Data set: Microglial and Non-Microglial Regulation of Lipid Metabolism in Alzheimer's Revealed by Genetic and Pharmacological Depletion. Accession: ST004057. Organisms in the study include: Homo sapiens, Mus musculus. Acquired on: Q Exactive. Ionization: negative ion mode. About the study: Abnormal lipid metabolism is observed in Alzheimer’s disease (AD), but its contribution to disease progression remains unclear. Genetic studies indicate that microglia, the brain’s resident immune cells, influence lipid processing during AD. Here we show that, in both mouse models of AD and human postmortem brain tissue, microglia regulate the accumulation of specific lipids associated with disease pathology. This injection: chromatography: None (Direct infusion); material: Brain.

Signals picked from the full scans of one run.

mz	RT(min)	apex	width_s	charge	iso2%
776.551	2.63	1.2e5	8	-	-
822.537	2.63	8.7e4	4	-	-
822.558	2.63	8.1e4	25	-	-
848.650	2.63	9.1e4	19	-	-
887.551	2.64	4.3e5	4	1	-
787.526	2.64	1.7e5	12	-	-
776.555	2.64	1.5e5	4	-	-
542.949	2.64	9.4e4	3	-	-
876.618	2.64	7.4e4	9	-	-
780.512	2.64	6.5e4	4	-	-
559.950	2.65	7.3e4	3	-	-
798.556	2.74	2.1e5	3	-	-
848.650	2.81	6.6e4	14	-	-
780.511	2.82	9.4e4	5	-	-
609.947	2.82	6.3e4	3	-	-
850.520	2.84	6.9e4	8	-	-
780.552	2.84	6.2e4	6	-	-
798.555	3.19	9.9e4	10	-	-
812.537	3.29	6.0e4	6	-	-
885.544	3.31	1.7e6	3	1	16
778.510	3.31	1.3e6	4	-	-
888.619	3.31	1.1e6	3	-	-
693.467	3.31	7.6e5	3	1	-
857.513	3.31	2.7e5	3	-	-
883.529	3.31	2.5e5	4	1	-
825.574	3.31	2.3e5	6	1	-
748.524	3.31	2.3e5	6	-	-
878.598	3.31	2.2e5	4	1	-
806.543	3.31	2.2e5	4	-	-
862.604	3.31	1.7e5	3	-	-
798.555	3.31	1.6e5	7	-	-
777.561	3.31	1.2e5	7	-	-
776.555	3.31	1.1e5	4	-	-
870.554	3.31	8.6e4	4	-	-
805.511	3.31	8.3e4	6	-	-
832.509	3.31	7.6e4	8	1	-
866.652	3.31	7.4e4	4	-	-
860.590	3.31	7.4e4	3	-	-
851.634	3.31	7.4e4	6	-	-
756.588	3.31	7.3e4	8	1	-
849.655	3.31	7.2e4	8	-	-
781.531	3.31	7.1e4	8	-	-
817.574	3.31	6.8e4	9	1	-
863.561	3.31	6.5e4	4	-	-
909.544	3.31	6.3e4	3	1	-
837.637	3.32	1.1e5	3	-	-
889.622	3.38	5.9e5	4	-	-
906.630	3.38	2.2e5	3	1	-
891.638	3.38	2.1e5	5	-	-
858.517	3.38	1.3e5	9	-	-
879.601	3.38	1.2e5	3	-	-
830.518	3.38	1.0e5	8	-	-
863.608	3.38	8.6e4	3	-	-
812.533	3.38	8.0e4	6	-	-
848.650	3.38	6.5e4	8	-	-
888.554	3.38	6.3e4	4	-	-
776.546	3.38	6.2e4	10	-	-
784.483	3.38	6.1e4	2	1	13
779.514	3.48	7.0e5	3	1	-
890.635	3.48	5.0e5	4	-	-
904.614	3.48	2.2e5	3	1	-
798.555	3.48	1.5e5	4	-	-
807.546	3.48	1.2e5	4	-	-
821.541	3.48	9.3e4	4	1	31
886.603	3.48	8.8e4	4	1	-
